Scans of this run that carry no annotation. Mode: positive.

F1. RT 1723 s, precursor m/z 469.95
|| peak_mz || Int. ||
|| 439.2002 || 100 ||
|| 383.1444 || 88 ||
|| 327.0744 || 86 ||
|| 441.2974 || 31 ||
|| 440.2010 || 30 ||
|| 455.3113 || 27 ||
|| 455.3323 || 23 ||
|| 384.1370 || 22 ||
|| 57.0682 || 21 ||
|| 328.0780 || 18 ||

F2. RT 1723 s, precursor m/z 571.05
|| peak_mz || Int. ||
|| 495.2659 || 100 ||
|| 551.3246 || 52 ||
|| 496.2661 || 37 ||
|| 439.2031 || 32 ||
|| 552.3238 || 26 ||
|| 552.3403 || 22 ||
|| 440.2039 || 21 ||
|| 527.4025 || 20 ||
|| 522.5939 || 16 ||
|| 531.3721 || 15 ||

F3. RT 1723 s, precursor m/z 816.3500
|| peak_mz || Int. ||
|| 685.4380 || 100 ||
|| 746.4393 || 53 ||
|| 686.4454 || 47 ||
|| 687.4462 || 35 ||
|| 762.3982 || 33 ||
|| 747.4445 || 28 ||
|| 763.4102 || 20 ||
|| 701.4258 || 18 ||
|| 763.4296 || 18 ||
|| 649.4569 || 16 ||

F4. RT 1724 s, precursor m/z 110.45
|| peak_mz || Int. ||
|| 58.0640 || 100 ||
|| 62.9273 || 88 ||
|| 59.0717 || 25 ||
|| 64.9262 || 24 ||
|| 55.0523 || 22 ||
|| 93.0456 || 15 ||
|| 93.0429 || 14 ||
|| 67.0529 || 13 ||
|| 79.0533 || 12 ||
|| 77.0368 || 12 ||

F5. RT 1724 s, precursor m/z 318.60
|| peak_mz || Int. ||
|| 312.3562 || 100 ||
|| 161.0973 || 58 ||
|| 135.0418 || 48 ||
|| 312.3339 || 48 ||
|| 311.2903 || 33 ||
|| 57.0692 || 31 ||
|| 89.0568 || 21 ||
|| 98.9817 || 20 ||
|| 55.0523 || 18 ||
|| 154.1223 || 18 ||

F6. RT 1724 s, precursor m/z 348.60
|| peak_mz || Int. ||
|| 210.1102 || 100 ||
|| 203.0506 || 95 ||
|| 210.1061 || 56 ||
|| 326.9576 || 43 ||
|| 326.9652 || 43 ||
|| 326.9703 || 38 ||
|| 185.0432 || 33 ||
|| 331.2104 || 32 ||
|| 185.0356 || 29 ||
|| 73.0436 || 26 ||

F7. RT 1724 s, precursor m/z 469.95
|| peak_mz || Int. ||
|| 439.2060 || 100 ||
|| 383.1416 || 80 ||
|| 327.0769 || 69 ||
|| 441.2943 || 35 ||
|| 455.3143 || 33 ||
|| 440.2068 || 30 ||
|| 443.3404 || 24 ||
|| 459.1776 || 20 ||
|| 57.0681 || 20 ||
|| 443.3078 || 18 ||

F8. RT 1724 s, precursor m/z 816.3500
|| peak_mz || Int. ||
|| 685.4343 || 100 ||
|| 686.4380 || 61 ||
|| 762.4097 || 39 ||
|| 746.4431 || 33 ||
|| 701.4220 || 30 ||
|| 701.3960 || 22 ||
|| 663.4551 || 22 ||
|| 687.4572 || 17 ||
|| 763.4023 || 16 ||
|| 747.4406 || 15 ||

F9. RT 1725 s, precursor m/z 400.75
|| peak_mz || Int. ||
|| 311.2903 || 100 ||
|| 283.2579 || 89 ||
|| 283.2626 || 77 ||
|| 327.0769 || 54 ||
|| 385.2355 || 53 ||
|| 311.2977 || 46 ||
|| 164.9148 || 40 ||
|| 345.9799 || 40 ||
|| 327.0820 || 39 ||
|| 385.2300 || 39 ||

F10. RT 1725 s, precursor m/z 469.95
|| peak_mz || Int. ||
|| 439.2001 || 100 ||
|| 327.0769 || 91 ||
|| 383.1416 || 83 ||
|| 455.3113 || 49 ||
|| 441.2973 || 42 ||
|| 457.3445 || 31 ||
|| 384.1397 || 30 ||
|| 57.0681 || 29 ||
|| 440.2039 || 25 ||
|| 440.2157 || 24 ||

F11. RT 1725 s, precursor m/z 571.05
|| peak_mz || Int. ||
|| 495.2658 || 100 ||
|| 551.3344 || 83 ||
|| 439.2060 || 37 ||
|| 527.1478 || 33 ||
|| 496.2754 || 30 ||
|| 531.2523 || 30 ||
|| 553.3832 || 29 ||
|| 533.2733 || 26 ||
|| 531.2394 || 26 ||
|| 531.3721 || 25 ||

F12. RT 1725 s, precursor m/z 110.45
|| peak_mz || Int. ||
|| 58.0640 || 100 ||
|| 62.9284 || 52 ||
|| 59.0717 || 25 ||
|| 64.9251 || 11 ||
|| 93.0429 || 8 ||
|| 55.0523 || 8 ||
|| 67.0529 || 7 ||
|| 66.0326 || 6 ||
|| 77.0380 || 6 ||
|| 91.0536 || 6 ||

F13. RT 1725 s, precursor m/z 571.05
|| peak_mz || Int. ||
|| 495.2626 || 100 ||
|| 551.3343 || 52 ||
|| 133.0848 || 48 ||
|| 441.8016 || 43 ||
|| 89.0594 || 39 ||
|| 527.1574 || 38 ||
|| 313.1804 || 33 ||
|| 547.3597 || 33 ||
|| 496.2753 || 31 ||
|| 439.2148 || 30 ||

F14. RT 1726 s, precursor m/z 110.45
|| peak_mz || Int. ||
|| 58.0640 || 100 ||
|| 62.9284 || 43 ||
|| 59.0717 || 29 ||
|| 64.9251 || 10 ||
|| 93.0429 || 8 ||
|| 55.0523 || 6 ||
|| 103.9532 || 5 ||
|| 69.0435 || 5 ||
|| 67.0529 || 4 ||
|| 65.0371 || 4 ||

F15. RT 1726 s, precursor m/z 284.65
|| peak_mz || Int. ||
|| 201.0452 || 100 ||
|| 57.0671 || 99 ||
|| 279.0914 || 87 ||
|| 164.9220 || 84 ||
|| 201.0412 || 72 ||
|| 164.9148 || 69 ||
|| 57.0692 || 69 ||
|| 71.0821 || 63 ||
|| 69.0692 || 62 ||
|| 250.9597 || 61 ||

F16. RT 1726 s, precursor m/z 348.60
|| peak_mz || Int. ||
|| 203.0526 || 100 ||
|| 185.0394 || 37 ||
|| 210.1081 || 26 ||
|| 185.0451 || 23 ||
|| 331.2078 || 13 ||
|| 72.0774 || 11 ||
|| 72.0798 || 10 ||
|| 210.1163 || 10 ||
|| 164.9184 || 10 ||
|| 331.2027 || 10 ||

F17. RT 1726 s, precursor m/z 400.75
|| peak_mz || Int. ||
|| 72.0798 || 100 ||
|| 164.9166 || 23 ||
|| 164.9202 || 23 ||
|| 283.2626 || 23 ||
|| 154.0856 || 20 ||
|| 385.2355 || 19 ||
|| 385.2878 || 18 ||
|| 283.2697 || 18 ||
|| 283.2555 || 18 ||
|| 311.2878 || 17 ||

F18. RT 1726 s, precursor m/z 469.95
|| peak_mz || Int. ||
|| 72.0798 || 100 ||
|| 455.3142 || 48 ||
|| 441.2972 || 47 ||
|| 443.3285 || 40 ||
|| 441.8046 || 33 ||
|| 439.2148 || 29 ||
|| 367.8006 || 28 ||
|| 327.0870 || 26 ||
|| 383.1306 || 24 ||
|| 448.2724 || 23 ||

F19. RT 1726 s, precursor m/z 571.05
|| peak_mz || Int. ||
|| 72.0798 || 100 ||
|| 58.0629 || 12 ||
|| 140.1412 || 11 ||
|| 154.1588 || 9 ||
|| 441.7987 || 9 ||
|| 154.1554 || 8 ||
|| 140.1462 || 8 ||
|| 495.2689 || 7 ||
|| 441.8076 || 6 ||
|| 527.1542 || 6 ||

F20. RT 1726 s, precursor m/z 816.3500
|| peak_mz || Int. ||
|| 72.0798 || 100 ||
|| 762.6965 || 41 ||
|| 685.4305 || 39 ||
|| 685.4379 || 34 ||
|| 685.4452 || 32 ||
|| 140.1429 || 29 ||
|| 763.0299 || 24 ||
|| 767.3519 || 24 ||
|| 140.1396 || 23 ||
|| 686.4305 || 22 ||

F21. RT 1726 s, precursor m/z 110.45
|| peak_mz || Int. ||
|| 58.0640 || 100 ||
|| 59.0717 || 31 ||
|| 62.9284 || 10 ||
|| 64.9251 || 2 ||
|| 93.0443 || 2 ||
|| 69.0435 || 2 ||
|| 96.0774 || 2 ||
|| 70.0644 || 2 ||
|| 103.9547 || 1 ||

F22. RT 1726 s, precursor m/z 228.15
|| peak_mz || Int. ||
|| 93.0686 || 100 ||
|| 91.0523 || 48 ||
|| 165.0537 || 41 ||
|| 77.0368 || 37 ||
|| 224.1266 || 36 ||
|| 121.0630 || 35 ||
|| 79.0532 || 29 ||
|| 79.0508 || 24 ||
|| 58.0640 || 23 ||
|| 119.0480 || 17 ||

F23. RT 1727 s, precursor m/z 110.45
|| peak_mz || Int. ||
|| 58.0640 || 100 ||
|| 62.9273 || 30 ||
|| 59.0706 || 25 ||
|| 59.0728 || 24 ||
|| 93.0429 || 10 ||
|| 64.9251 || 7 ||
|| 66.0326 || 4 ||
|| 103.9547 || 4 ||
|| 70.0632 || 4 ||
|| 55.0533 || 3 ||

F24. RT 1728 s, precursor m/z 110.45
|| peak_mz || Int. ||
|| 58.0640 || 100 ||
|| 62.9273 || 47 ||
|| 59.0717 || 23 ||
|| 93.0429 || 15 ||
|| 64.9262 || 10 ||
|| 56.9420 || 6 ||
|| 55.0523 || 5 ||
|| 66.0326 || 5 ||
|| 79.0533 || 4 ||
|| 103.9547 || 4 ||

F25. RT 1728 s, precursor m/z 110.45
|| peak_mz || Int. ||
|| 58.0640 || 100 ||
|| 62.9284 || 68 ||
|| 59.0717 || 30 ||
|| 93.0443 || 14 ||
|| 64.9262 || 14 ||
|| 56.9420 || 8 ||
|| 56.9399 || 7 ||
|| 103.9547 || 7 ||
|| 66.0326 || 7 ||
|| 55.0533 || 6 ||

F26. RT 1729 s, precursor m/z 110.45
|| peak_mz || Int. ||
|| 58.0640 || 100 ||
|| 62.9284 || 76 ||
|| 59.0717 || 25 ||
|| 64.9251 || 16 ||
|| 93.0429 || 10 ||
|| 56.9410 || 10 ||
|| 103.9532 || 7 ||
|| 55.0523 || 5 ||
|| 66.0315 || 5 ||
|| 55.9317 || 5 ||

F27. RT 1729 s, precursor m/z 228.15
|| peak_mz || Int. ||
|| 93.0686 || 100 ||
|| 91.0537 || 57 ||
|| 77.0368 || 50 ||
|| 165.0519 || 40 ||
|| 79.0520 || 40 ||
|| 91.0510 || 40 ||
|| 165.0573 || 38 ||
|| 121.0630 || 36 ||
|| 224.1287 || 35 ||
|| 107.0474 || 34 ||

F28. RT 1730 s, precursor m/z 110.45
|| peak_mz || Int. ||
|| 62.9284 || 100 ||
|| 58.0640 || 98 ||
|| 59.0717 || 27 ||
|| 64.9262 || 21 ||
|| 93.0456 || 9 ||
|| 103.9532 || 9 ||
|| 93.0429 || 9 ||
|| 56.9410 || 8 ||
|| 55.0533 || 6 ||
|| 55.9338 || 5 ||

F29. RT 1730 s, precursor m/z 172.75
|| peak_mz || Int. ||
|| 62.9273 || 100 ||
|| 64.9262 || 53 ||
|| 67.0529 || 33 ||
|| 70.0632 || 31 ||
|| 55.0523 || 29 ||
|| 70.0656 || 28 ||
|| 135.0418 || 22 ||
|| 132.1004 || 18 ||
|| 91.0523 || 15 ||
|| 107.0474 || 15 ||

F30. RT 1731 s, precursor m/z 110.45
|| peak_mz || Int. ||
|| 62.9284 || 100 ||
|| 58.0640 || 94 ||
|| 59.0717 || 26 ||
|| 64.9262 || 20 ||
|| 93.0443 || 9 ||
|| 56.9399 || 9 ||
|| 103.9546 || 8 ||
|| 72.9345 || 5 ||
|| 77.0368 || 5 ||
|| 55.9328 || 4 ||

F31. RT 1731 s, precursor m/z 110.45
|| peak_mz || Int. ||
|| 62.9284 || 100 ||
|| 58.0640 || 87 ||
|| 59.0728 || 21 ||
|| 59.0706 || 19 ||
|| 64.9262 || 17 ||
|| 103.9546 || 8 ||
|| 93.0429 || 7 ||
|| 56.9399 || 7 ||
|| 55.9338 || 5 ||
|| 55.0543 || 5 ||

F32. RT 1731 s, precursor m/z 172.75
|| peak_mz || Int. ||
|| 62.9284 || 100 ||
|| 64.9262 || 43 ||
|| 70.0644 || 23 ||
|| 55.0533 || 19 ||
|| 67.0529 || 17 ||
|| 67.0552 || 17 ||
|| 103.9532 || 16 ||
|| 135.0418 || 13 ||
|| 107.0474 || 12 ||
|| 132.0987 || 12 ||

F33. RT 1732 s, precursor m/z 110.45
|| peak_mz || Int. ||
|| 62.9284 || 100 ||
|| 58.0640 || 82 ||
|| 64.9251 || 23 ||
|| 59.0717 || 23 ||
|| 103.9532 || 11 ||
|| 56.9410 || 8 ||
|| 93.0429 || 6 ||
|| 72.9369 || 6 ||
|| 55.9338 || 5 ||
|| 55.0533 || 5 ||

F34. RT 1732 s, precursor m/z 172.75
|| peak_mz || Int. ||
|| 62.9273 || 100 ||
|| 64.9262 || 48 ||
|| 70.0644 || 30 ||
|| 55.0533 || 18 ||
|| 135.0417 || 15 ||
|| 67.0529 || 14 ||
|| 107.0474 || 14 ||
|| 103.9546 || 13 ||
|| 103.9518 || 13 ||
|| 91.0510 || 9 ||

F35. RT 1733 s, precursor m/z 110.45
|| peak_mz || Int. ||
|| 62.9284 || 100 ||
|| 58.0640 || 69 ||
|| 64.9262 || 22 ||
|| 59.0717 || 19 ||
|| 103.9546 || 9 ||
|| 56.9410 || 6 ||
|| 93.0429 || 6 ||
|| 72.9357 || 4 ||
|| 55.9338 || 4 ||
|| 55.0523 || 3 ||

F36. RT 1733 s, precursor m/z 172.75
|| peak_mz || Int. ||
|| 62.9273 || 100 ||
|| 64.9262 || 46 ||
|| 70.0632 || 23 ||
|| 55.0533 || 22 ||
|| 67.0529 || 20 ||
|| 103.9546 || 14 ||
|| 67.0552 || 12 ||
|| 107.0460 || 11 ||
|| 135.0417 || 11 ||
|| 132.0987 || 10 ||

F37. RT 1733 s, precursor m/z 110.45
|| peak_mz || Int. ||
|| 62.9284 || 100 ||
|| 58.0640 || 79 ||
|| 64.9263 || 23 ||
|| 59.0718 || 21 ||
|| 103.9533 || 10 ||
|| 56.9410 || 8 ||
|| 93.0443 || 5 ||
|| 72.9357 || 4 ||
|| 55.0523 || 4 ||
|| 72.9381 || 3 ||

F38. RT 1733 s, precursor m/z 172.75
|| peak_mz || Int. ||
|| 62.9284 || 100 ||
|| 64.9251 || 50 ||
|| 70.0633 || 26 ||
|| 67.0530 || 19 ||
|| 55.0533 || 18 ||
|| 103.9519 || 16 ||
|| 135.0402 || 13 ||
|| 107.0475 || 12 ||
|| 135.0435 || 12 ||
|| 132.0988 || 11 ||

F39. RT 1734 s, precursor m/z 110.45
|| peak_mz || Int. ||
|| 62.9284 || 100 ||
|| 58.0640 || 67 ||
|| 64.9263 || 19 ||
|| 59.0718 || 14 ||
|| 103.9533 || 7 ||
|| 56.9410 || 7 ||
|| 72.9357 || 4 ||
|| 93.0430 || 4 ||
|| 55.9328 || 3 ||
|| 55.0523 || 3 ||

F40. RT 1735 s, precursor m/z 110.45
|| peak_mz || Int. ||
|| 62.9284 || 100 ||
|| 58.0641 || 68 ||
|| 64.9263 || 22 ||
|| 59.0718 || 16 ||
|| 103.9533 || 9 ||
|| 56.9399 || 6 ||
|| 93.0457 || 4 ||
|| 55.9328 || 4 ||
|| 55.0534 || 3 ||
|| 72.9357 || 3 ||

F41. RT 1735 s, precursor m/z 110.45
|| peak_mz || Int. ||
|| 62.9284 || 100 ||
|| 58.0641 || 69 ||
|| 64.9263 || 19 ||
|| 59.0718 || 17 ||
|| 103.9533 || 8 ||
|| 56.9410 || 5 ||
|| 93.0430 || 4 ||
|| 55.9339 || 3 ||
|| 72.9357 || 3 ||
|| 55.0534 || 2 ||

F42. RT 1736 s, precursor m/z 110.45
|| peak_mz || Int. ||
|| 62.9284 || 100 ||
|| 58.0640 || 72 ||
|| 59.0717 || 22 ||
|| 64.9262 || 21 ||
|| 103.9533 || 7 ||
|| 56.9410 || 5 ||
|| 93.0429 || 4 ||
|| 55.0523 || 3 ||
|| 55.9328 || 3 ||
|| 72.9357 || 3 ||

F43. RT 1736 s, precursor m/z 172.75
|| peak_mz || Int. ||
|| 62.9273 || 100 ||
|| 64.9262 || 44 ||
|| 67.0530 || 22 ||
|| 70.0644 || 20 ||
|| 70.0621 || 19 ||
|| 55.0533 || 16 ||
|| 107.0460 || 15 ||
|| 103.9533 || 12 ||
|| 135.0435 || 12 ||
|| 105.9508 || 10 ||

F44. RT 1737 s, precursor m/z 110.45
|| peak_mz || Int. ||
|| 62.9273 || 100 ||
|| 58.0640 || 92 ||
|| 64.9251 || 21 ||
|| 59.0717 || 20 ||
|| 103.9547 || 9 ||
|| 103.9518 || 6 ||
|| 55.0523 || 6 ||
|| 56.9410 || 5 ||
|| 93.0443 || 4 ||
|| 72.9357 || 4 ||

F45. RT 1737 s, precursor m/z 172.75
|| peak_mz || Int. ||
|| 62.9284 || 100 ||
|| 64.9262 || 47 ||
|| 70.0633 || 26 ||
|| 55.0523 || 20 ||
|| 67.0530 || 17 ||
|| 107.0475 || 17 ||
|| 135.0418 || 16 ||
|| 103.9533 || 15 ||
|| 88.0739 || 11 ||
|| 67.0553 || 11 ||

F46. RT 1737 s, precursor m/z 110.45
|| peak_mz || Int. ||
|| 62.9285 || 100 ||
|| 58.0641 || 85 ||
|| 64.9263 || 24 ||
|| 59.0718 || 19 ||
|| 103.9548 || 8 ||
|| 56.9421 || 5 ||
|| 56.9400 || 5 ||
|| 93.0416 || 4 ||
|| 55.0523 || 4 ||
|| 55.9328 || 4 ||

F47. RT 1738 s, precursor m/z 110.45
|| peak_mz || Int. ||
|| 62.9273 || 100 ||
|| 58.0641 || 86 ||
|| 64.9263 || 20 ||
|| 59.0718 || 17 ||
|| 103.9548 || 8 ||
|| 56.9410 || 5 ||
|| 55.9328 || 3 ||
|| 93.0430 || 3 ||
|| 55.0544 || 3 ||
|| 72.9357 || 3 ||

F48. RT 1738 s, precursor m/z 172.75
|| peak_mz || Int. ||
|| 62.9273 || 100 ||
|| 64.9263 || 45 ||
|| 70.0633 || 23 ||
|| 55.0523 || 17 ||
|| 67.0518 || 14 ||
|| 135.0403 || 13 ||
|| 103.9548 || 11 ||
|| 107.0476 || 10 ||
|| 107.0446 || 10 ||
|| 135.0452 || 10 ||

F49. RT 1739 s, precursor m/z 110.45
|| peak_mz || Int. ||
|| 62.9284 || 100 ||
|| 58.0641 || 70 ||
|| 59.0718 || 19 ||
|| 64.9263 || 19 ||
|| 103.9533 || 7 ||
|| 56.9410 || 6 ||
|| 72.9357 || 3 ||
|| 55.9328 || 3 ||
|| 59.0761 || 3 ||
|| 77.0368 || 3 ||

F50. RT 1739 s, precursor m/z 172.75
|| peak_mz || Int. ||
|| 62.9284 || 100 ||
|| 64.9263 || 38 ||
|| 70.0633 || 24 ||
|| 55.0534 || 19 ||
|| 67.0530 || 14 ||
|| 103.9533 || 11 ||
|| 135.0419 || 11 ||
|| 107.0461 || 11 ||
|| 103.9562 || 11 ||
|| 132.0972 || 10 ||

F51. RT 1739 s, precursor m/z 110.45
|| peak_mz || Int. ||
|| 62.9284 || 100 ||
|| 58.0641 || 77 ||
|| 59.0718 || 21 ||
|| 64.9263 || 20 ||
|| 103.9547 || 8 ||
|| 56.9410 || 6 ||
|| 93.0443 || 4 ||
|| 55.9339 || 4 ||
|| 72.9345 || 3 ||
|| 79.0546 || 2 ||

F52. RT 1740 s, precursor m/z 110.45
|| peak_mz || Int. ||
|| 62.9284 || 100 ||
|| 58.0640 || 87 ||
|| 64.9251 || 21 ||
|| 59.0717 || 20 ||
|| 103.9546 || 8 ||
|| 56.9410 || 6 ||
|| 55.9328 || 4 ||
|| 93.0429 || 4 ||
|| 72.9357 || 4 ||
|| 55.0533 || 3 ||

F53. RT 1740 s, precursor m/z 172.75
|| peak_mz || Int. ||
|| 62.9273 || 100 ||
|| 64.9262 || 52 ||
|| 70.0644 || 24 ||
|| 103.9561 || 17 ||
|| 55.0533 || 16 ||
|| 67.0529 || 14 ||
|| 135.0450 || 13 ||
|| 135.0401 || 12 ||
|| 67.0506 || 12 ||
|| 107.0445 || 11 ||

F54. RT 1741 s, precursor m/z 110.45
|| peak_mz || Int. ||
|| 62.9284 || 100 ||
|| 58.0640 || 78 ||
|| 64.9262 || 20 ||
|| 59.0717 || 19 ||
|| 103.9546 || 7 ||
|| 56.9399 || 6 ||
|| 93.0429 || 3 ||
|| 55.0523 || 3 ||
|| 72.9357 || 3 ||
|| 77.0380 || 3 ||

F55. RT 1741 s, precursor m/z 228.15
|| peak_mz || Int. ||
|| 93.0686 || 100 ||
|| 77.0368 || 95 ||
|| 91.0536 || 75 ||
|| 79.0520 || 58 ||
|| 58.0640 || 53 ||
|| 107.0489 || 48 ||
|| 55.0533 || 45 ||
|| 77.0392 || 42 ||
|| 165.0537 || 42 ||
|| 119.0465 || 39 ||

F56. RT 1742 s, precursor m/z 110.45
|| peak_mz || Int. ||
|| 62.9284 || 100 ||
|| 58.0640 || 86 ||
|| 64.9251 || 20 ||
|| 59.0717 || 20 ||
|| 103.9533 || 8 ||
|| 56.9410 || 6 ||
|| 93.0443 || 3 ||
|| 55.0533 || 3 ||
|| 72.9345 || 3 ||
|| 55.9317 || 2 ||

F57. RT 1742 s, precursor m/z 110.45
|| peak_mz || Int. ||
|| 62.9273 || 100 ||
|| 58.0640 || 94 ||
|| 59.0717 || 25 ||
|| 64.9262 || 22 ||
|| 103.9533 || 8 ||
|| 56.9410 || 6 ||
|| 55.0533 || 4 ||
|| 93.0416 || 4 ||
|| 93.0443 || 3 ||
|| 55.9328 || 3 ||

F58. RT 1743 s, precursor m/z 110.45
|| peak_mz || Int. ||
|| 58.0640 || 100 ||
|| 62.9284 || 97 ||
|| 59.0717 || 23 ||
|| 64.9263 || 22 ||
|| 103.9547 || 8 ||
|| 56.9410 || 7 ||
|| 93.0430 || 4 ||
|| 55.0523 || 4 ||
|| 72.9357 || 4 ||
|| 55.9328 || 3 ||

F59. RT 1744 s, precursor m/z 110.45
|| peak_mz || Int. ||
|| 58.0640 || 100 ||
|| 62.9284 || 95 ||
|| 59.0717 || 27 ||
|| 64.9251 || 19 ||
|| 103.9547 || 7 ||
|| 56.9399 || 6 ||
|| 93.0430 || 6 ||
|| 72.9345 || 4 ||
|| 93.0457 || 3 ||
|| 72.9369 || 3 ||

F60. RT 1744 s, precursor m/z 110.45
|| peak_mz || Int. ||
|| 58.0640 || 100 ||
|| 62.9284 || 95 ||
|| 59.0718 || 22 ||
|| 64.9263 || 17 ||
|| 103.9533 || 6 ||
|| 103.9562 || 6 ||
|| 56.9410 || 5 ||
|| 55.0523 || 4 ||
|| 93.0443 || 4 ||
|| 72.9369 || 4 ||

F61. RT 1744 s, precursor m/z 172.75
|| peak_mz || Int. ||
|| 62.9273 || 100 ||
|| 64.9251 || 40 ||
|| 70.0633 || 29 ||
|| 135.0419 || 19 ||
|| 107.0475 || 13 ||
|| 55.0523 || 13 ||
|| 103.9519 || 12 ||
|| 67.0530 || 11 ||
|| 55.0554 || 10 ||
|| 88.0739 || 10 ||

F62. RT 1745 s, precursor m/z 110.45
|| peak_mz || Int. ||
|| 58.0640 || 100 ||
|| 62.9284 || 92 ||
|| 59.0718 || 27 ||
|| 64.9251 || 19 ||
|| 103.9533 || 7 ||
|| 103.9562 || 5 ||
|| 56.9410 || 4 ||
|| 55.9339 || 4 ||
|| 72.9357 || 3 ||
|| 93.0430 || 3 ||

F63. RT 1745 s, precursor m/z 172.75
|| peak_mz || Int. ||
|| 62.9273 || 100 ||
|| 64.9263 || 46 ||
|| 70.0621 || 32 ||
|| 70.0645 || 25 ||
|| 107.0475 || 20 ||
|| 103.9533 || 15 ||
|| 135.0402 || 15 ||
|| 55.0523 || 15 ||
|| 132.1005 || 13 ||
|| 118.0851 || 12 ||

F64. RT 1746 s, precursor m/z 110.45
|| peak_mz || Int. ||
|| 58.0641 || 100 ||
|| 62.9274 || 75 ||
|| 59.0718 || 21 ||
|| 64.9263 || 17 ||
|| 103.9548 || 6 ||
|| 93.0430 || 4 ||
|| 56.9421 || 4 ||
|| 55.9328 || 3 ||
|| 72.9382 || 3 ||
|| 55.0523 || 2 ||

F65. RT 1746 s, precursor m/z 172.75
|| peak_mz || Int. ||
|| 62.9274 || 100 ||
|| 64.9263 || 53 ||
|| 70.0633 || 34 ||
|| 55.0523 || 23 ||
|| 67.0530 || 20 ||
|| 107.0476 || 19 ||
|| 135.0419 || 19 ||
|| 132.1006 || 18 ||
|| 88.0727 || 17 ||
|| 103.9534 || 16 ||

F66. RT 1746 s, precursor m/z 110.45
|| peak_mz || Int. ||
|| 58.0652 || 100 ||
|| 62.9285 || 96 ||
|| 59.0718 || 26 ||
|| 64.9263 || 23 ||
|| 103.9534 || 7 ||
|| 56.9400 || 5 ||
|| 93.0430 || 4 ||
|| 103.9577 || 4 ||
|| 55.9328 || 4 ||
|| 72.9346 || 4 ||

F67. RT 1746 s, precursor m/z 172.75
|| peak_mz || Int. ||
|| 62.9274 || 100 ||
|| 64.9252 || 41 ||
|| 70.0645 || 29 ||
|| 107.0461 || 20 ||
|| 135.0436 || 18 ||
|| 55.0534 || 18 ||
|| 67.0530 || 16 ||
|| 58.0630 || 14 ||
|| 103.9534 || 13 ||
|| 132.0989 || 13 ||

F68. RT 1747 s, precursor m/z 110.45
|| peak_mz || Int. ||
|| 58.0640 || 100 ||
|| 62.9284 || 88 ||
|| 59.0717 || 27 ||
|| 64.9262 || 18 ||
|| 103.9547 || 7 ||
|| 56.9410 || 5 ||
|| 93.0429 || 4 ||
|| 103.9576 || 3 ||
|| 72.9357 || 3 ||
|| 55.9328 || 3 ||

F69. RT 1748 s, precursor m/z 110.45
|| peak_mz || Int. ||
|| 58.0640 || 100 ||
|| 62.9284 || 86 ||
|| 59.0717 || 23 ||
|| 64.9262 || 18 ||
|| 56.9410 || 6 ||
|| 103.9518 || 5 ||
|| 103.9561 || 4 ||
|| 93.0443 || 4 ||
|| 72.9333 || 4 ||
|| 55.0533 || 3 ||

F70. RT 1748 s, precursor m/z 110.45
|| peak_mz || Int. ||
|| 58.0640 || 100 ||
|| 62.9284 || 71 ||
|| 59.0717 || 25 ||
|| 64.9251 || 17 ||
|| 103.9533 || 6 ||
|| 56.9399 || 5 ||
|| 93.0443 || 4 ||
|| 72.9357 || 3 ||
|| 55.0533 || 3 ||
|| 55.9328 || 3 ||

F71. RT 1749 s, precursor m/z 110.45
|| peak_mz || Int. ||
|| 58.0640 || 100 ||
|| 62.9284 || 75 ||
|| 59.0717 || 21 ||
|| 64.9274 || 14 ||
|| 103.9547 || 7 ||
|| 103.9518 || 6 ||
|| 56.9410 || 5 ||
|| 55.9328 || 4 ||
|| 72.9345 || 3 ||
|| 93.0429 || 3 ||

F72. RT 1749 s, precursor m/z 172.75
|| peak_mz || Int. ||
|| 62.9273 || 100 ||
|| 64.9251 || 55 ||
|| 70.0621 || 37 ||
|| 70.0644 || 36 ||
|| 107.0460 || 30 ||
|| 55.0523 || 26 ||
|| 135.0418 || 24 ||
|| 88.0739 || 18 ||
|| 118.0851 || 15 ||
|| 67.0541 || 15 ||

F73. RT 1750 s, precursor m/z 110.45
|| peak_mz || Int. ||
|| 58.0641 || 100 ||
|| 62.9274 || 68 ||
|| 59.0718 || 22 ||
|| 64.9263 || 14 ||
|| 103.9548 || 6 ||
|| 56.9410 || 5 ||
|| 93.0430 || 3 ||
|| 93.0457 || 3 ||
|| 72.9358 || 2 ||
|| 55.9318 || 2 ||

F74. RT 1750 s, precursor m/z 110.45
|| peak_mz || Int. ||
|| 58.0641 || 100 ||
|| 62.9285 || 73 ||
|| 59.0718 || 23 ||
|| 64.9263 || 14 ||
|| 103.9548 || 5 ||
|| 103.9519 || 4 ||
|| 56.9410 || 4 ||
|| 93.0430 || 4 ||
|| 72.9358 || 3 ||
|| 56.9389 || 3 ||

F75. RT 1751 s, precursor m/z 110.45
|| peak_mz || Int. ||
|| 58.0640 || 100 ||
|| 62.9273 || 65 ||
|| 59.0717 || 27 ||
|| 64.9262 || 14 ||
|| 103.9532 || 5 ||
|| 56.9399 || 4 ||
|| 72.9357 || 3 ||
|| 93.0429 || 3 ||
|| 103.9561 || 3 ||
|| 55.0523 || 3 ||

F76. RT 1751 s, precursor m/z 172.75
|| peak_mz || Int. ||
|| 62.9273 || 100 ||
|| 64.9262 || 46 ||
|| 70.0644 || 39 ||
|| 107.0460 || 30 ||
|| 135.0418 || 24 ||
|| 55.0523 || 24 ||
|| 132.0988 || 21 ||
|| 118.0851 || 21 ||
|| 135.0451 || 19 ||
|| 88.0752 || 15 ||

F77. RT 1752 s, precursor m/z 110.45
|| peak_mz || Int. ||
|| 58.0640 || 100 ||
|| 62.9284 || 67 ||
|| 59.0706 || 19 ||
|| 64.9251 || 15 ||
|| 103.9532 || 4 ||
|| 93.0416 || 4 ||
|| 93.0456 || 3 ||
|| 56.9410 || 3 ||
|| 55.9338 || 2 ||
|| 55.0523 || 2 ||

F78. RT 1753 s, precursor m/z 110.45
|| peak_mz || Int. ||
|| 58.0641 || 100 ||
|| 62.9284 || 57 ||
|| 59.0728 || 20 ||
|| 64.9263 || 11 ||
|| 103.9533 || 5 ||
|| 56.9399 || 4 ||
|| 72.9381 || 3 ||
|| 93.0403 || 3 ||
|| 72.9333 || 3 ||
|| 93.0430 || 3 ||

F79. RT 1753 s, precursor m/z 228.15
|| peak_mz || Int. ||
|| 93.0674 || 100 ||
|| 77.0368 || 73 ||
|| 91.0511 || 65 ||
|| 91.0537 || 60 ||
|| 79.0521 || 42 ||
|| 224.1268 || 39 ||
|| 111.0435 || 36 ||
|| 93.0755 || 36 ||
|| 77.0344 || 36 ||
|| 107.0475 || 35 ||

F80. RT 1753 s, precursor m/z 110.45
|| peak_mz || Int. ||
|| 58.0641 || 100 ||
|| 62.9284 || 56 ||
|| 59.0718 || 22 ||
|| 64.9263 || 14 ||
|| 103.9547 || 5 ||
|| 56.9410 || 4 ||
|| 93.0416 || 3 ||
|| 72.9357 || 3 ||
|| 55.9339 || 3 ||
|| 55.0534 || 2 ||

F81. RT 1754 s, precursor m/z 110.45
|| peak_mz || Int. ||
|| 58.0640 || 100 ||
|| 62.9284 || 65 ||
|| 59.0707 || 23 ||
|| 64.9251 || 12 ||
|| 103.9547 || 5 ||
|| 56.9421 || 4 ||
|| 93.0416 || 4 ||
|| 56.9399 || 4 ||
|| 93.0443 || 3 ||
|| 72.9381 || 2 ||

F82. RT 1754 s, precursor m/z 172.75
|| peak_mz || Int. ||
|| 62.9273 || 100 ||
|| 64.9251 || 46 ||
|| 70.0633 || 44 ||
|| 135.0435 || 26 ||
|| 135.0402 || 24 ||
|| 107.0461 || 23 ||
|| 118.0851 || 21 ||
|| 55.0513 || 20 ||
|| 88.0739 || 19 ||
|| 67.0530 || 17 ||

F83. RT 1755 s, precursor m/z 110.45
|| peak_mz || Int. ||
|| 58.0640 || 100 ||
|| 62.9284 || 48 ||
|| 59.0717 || 18 ||
|| 64.9251 || 12 ||
|| 103.9547 || 4 ||
|| 103.9519 || 3 ||
|| 56.9410 || 3 ||
|| 55.0523 || 3 ||
|| 72.9357 || 3 ||
|| 55.9328 || 3 ||

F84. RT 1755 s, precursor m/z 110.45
|| peak_mz || Int. ||
|| 58.0641 || 100 ||
|| 62.9273 || 55 ||
|| 59.0718 || 20 ||
|| 64.9263 || 12 ||
|| 103.9533 || 5 ||
|| 93.0430 || 3 ||
|| 56.9410 || 3 ||
|| 55.9328 || 3 ||
|| 72.9345 || 3 ||
|| 79.0533 || 2 ||

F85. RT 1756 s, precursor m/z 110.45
|| peak_mz || Int. ||
|| 58.0641 || 100 ||
|| 62.9285 || 46 ||
|| 59.0718 || 22 ||
|| 64.9251 || 10 ||
|| 93.0443 || 4 ||
|| 103.9519 || 3 ||
|| 56.9400 || 3 ||
|| 72.9369 || 3 ||
|| 93.0416 || 3 ||
|| 55.9318 || 2 ||

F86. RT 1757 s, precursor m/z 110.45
|| peak_mz || Int. ||
|| 58.0641 || 100 ||
|| 62.9285 || 47 ||
|| 59.0718 || 26 ||
|| 64.9263 || 10 ||
|| 93.0417 || 4 ||
|| 103.9548 || 4 ||
|| 55.9339 || 3 ||
|| 93.0444 || 3 ||
|| 56.9400 || 3 ||
|| 103.9519 || 3 ||

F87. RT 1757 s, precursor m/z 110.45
|| peak_mz || Int. ||
|| 58.0641 || 100 ||
|| 62.9285 || 52 ||
|| 59.0718 || 21 ||
|| 64.9263 || 11 ||
|| 103.9548 || 4 ||
|| 56.9410 || 4 ||
|| 93.0430 || 3 ||
|| 56.9389 || 3 ||
|| 72.9346 || 2 ||
|| 55.0534 || 2 ||

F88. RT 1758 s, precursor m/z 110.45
|| peak_mz || Int. ||
|| 58.0640 || 100 ||
|| 62.9273 || 51 ||
|| 59.0717 || 24 ||
|| 64.9251 || 10 ||
|| 56.9410 || 4 ||
|| 103.9533 || 4 ||
|| 93.0430 || 3 ||
|| 55.9328 || 3 ||
|| 72.9369 || 2 ||
|| 66.0327 || 2 ||

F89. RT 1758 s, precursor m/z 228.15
|| peak_mz || Int. ||
|| 77.0368 || 100 ||
|| 93.0673 || 87 ||
|| 93.0714 || 65 ||
|| 77.0393 || 62 ||
|| 91.0524 || 61 ||
|| 91.0564 || 50 ||
|| 79.0520 || 49 ||
|| 107.0461 || 46 ||
|| 55.0533 || 41 ||
|| 119.0481 || 35 ||

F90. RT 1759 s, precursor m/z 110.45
|| peak_mz || Int. ||
|| 58.0640 || 100 ||
|| 62.9284 || 44 ||
|| 59.0728 || 15 ||
|| 64.9262 || 10 ||
|| 103.9533 || 3 ||
|| 93.0430 || 3 ||
|| 56.9410 || 3 ||
|| 72.9345 || 3 ||
|| 55.9328 || 2 ||
|| 55.0523 || 2 ||

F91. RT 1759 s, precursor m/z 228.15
|| peak_mz || Int. ||
|| 93.0687 || 100 ||
|| 79.0533 || 66 ||
|| 77.0356 || 52 ||
|| 91.0537 || 52 ||
|| 165.0538 || 43 ||
|| 77.0405 || 39 ||
|| 58.0640 || 39 ||
|| 165.0502 || 32 ||
|| 155.0684 || 30 ||
|| 120.0550 || 30 ||

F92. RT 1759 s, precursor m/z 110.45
|| peak_mz || Int. ||
|| 58.0640 || 100 ||
|| 62.9273 || 43 ||
|| 59.0717 || 22 ||
|| 64.9262 || 9 ||
|| 93.0416 || 3 ||
|| 103.9532 || 3 ||
|| 56.9420 || 3 ||
|| 56.9399 || 3 ||
|| 70.0632 || 2 ||
|| 72.9357 || 2 ||

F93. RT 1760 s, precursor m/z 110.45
|| peak_mz || Int. ||
|| 58.0640 || 100 ||
|| 62.9273 || 44 ||
|| 59.0717 || 21 ||
|| 64.9251 || 8 ||
|| 103.9532 || 4 ||
|| 56.9420 || 3 ||
|| 56.9399 || 3 ||
|| 66.0338 || 3 ||
|| 72.9357 || 3 ||
|| 93.0429 || 3 ||

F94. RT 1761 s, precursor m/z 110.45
|| peak_mz || Int. ||
|| 58.0641 || 100 ||
|| 62.9274 || 46 ||
|| 59.0718 || 26 ||
|| 64.9252 || 8 ||
|| 103.9534 || 4 ||
|| 93.0430 || 4 ||
|| 56.9400 || 3 ||
|| 103.9505 || 3 ||
|| 72.9346 || 2 ||
|| 55.9329 || 2 ||

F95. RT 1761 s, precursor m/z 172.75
|| peak_mz || Int. ||
|| 62.9274 || 100 ||
|| 70.0633 || 59 ||
|| 64.9252 || 48 ||
|| 107.0476 || 35 ||
|| 135.0403 || 34 ||
|| 135.0436 || 33 ||
|| 55.0523 || 30 ||
|| 107.0447 || 27 ||
|| 132.1022 || 24 ||
|| 118.0822 || 23 ||

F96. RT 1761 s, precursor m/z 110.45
|| peak_mz || Int. ||
|| 58.0641 || 100 ||
|| 62.9274 || 36 ||
|| 59.0718 || 19 ||
|| 64.9252 || 7 ||
|| 103.9548 || 3 ||
|| 93.0430 || 3 ||
|| 93.0457 || 2 ||
|| 56.9400 || 2 ||
|| 72.9358 || 2 ||
|| 55.9329 || 2 ||

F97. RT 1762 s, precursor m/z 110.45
|| peak_mz || Int. ||
|| 58.0641 || 100 ||
|| 62.9274 || 38 ||
|| 59.0718 || 24 ||
|| 64.9252 || 8 ||
|| 56.9411 || 3 ||
|| 93.0458 || 3 ||
|| 103.9520 || 3 ||
|| 72.9346 || 3 ||
|| 93.0417 || 3 ||
|| 55.9329 || 2 ||

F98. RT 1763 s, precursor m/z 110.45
|| peak_mz || Int. ||
|| 58.0641 || 100 ||
|| 62.9274 || 44 ||
|| 59.0718 || 24 ||
|| 64.9263 || 11 ||
|| 56.9400 || 5 ||
|| 103.9548 || 4 ||
|| 93.0444 || 4 ||
|| 103.9520 || 4 ||
|| 72.9358 || 3 ||
|| 93.0417 || 3 ||

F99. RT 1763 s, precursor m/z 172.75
|| peak_mz || Int. ||
|| 62.9274 || 100 ||
|| 70.0633 || 88 ||
|| 135.0420 || 60 ||
|| 64.9252 || 57 ||
|| 107.0462 || 48 ||
|| 132.1006 || 34 ||
|| 135.0387 || 32 ||
|| 118.0837 || 30 ||
|| 88.0727 || 25 ||
|| 55.0524 || 23 ||

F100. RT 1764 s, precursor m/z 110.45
|| peak_mz || Int. ||
|| 58.0641 || 100 ||
|| 62.9274 || 42 ||
|| 59.0718 || 24 ||
|| 64.9252 || 9 ||
|| 64.9275 || 6 ||
|| 93.0417 || 4 ||
|| 56.9411 || 3 ||
|| 93.0444 || 3 ||
|| 103.9506 || 3 ||
|| 103.9534 || 3 ||

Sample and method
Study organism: Water
Method: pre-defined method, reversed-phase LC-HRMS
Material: drinking water passive sampler extract
Tags: Network
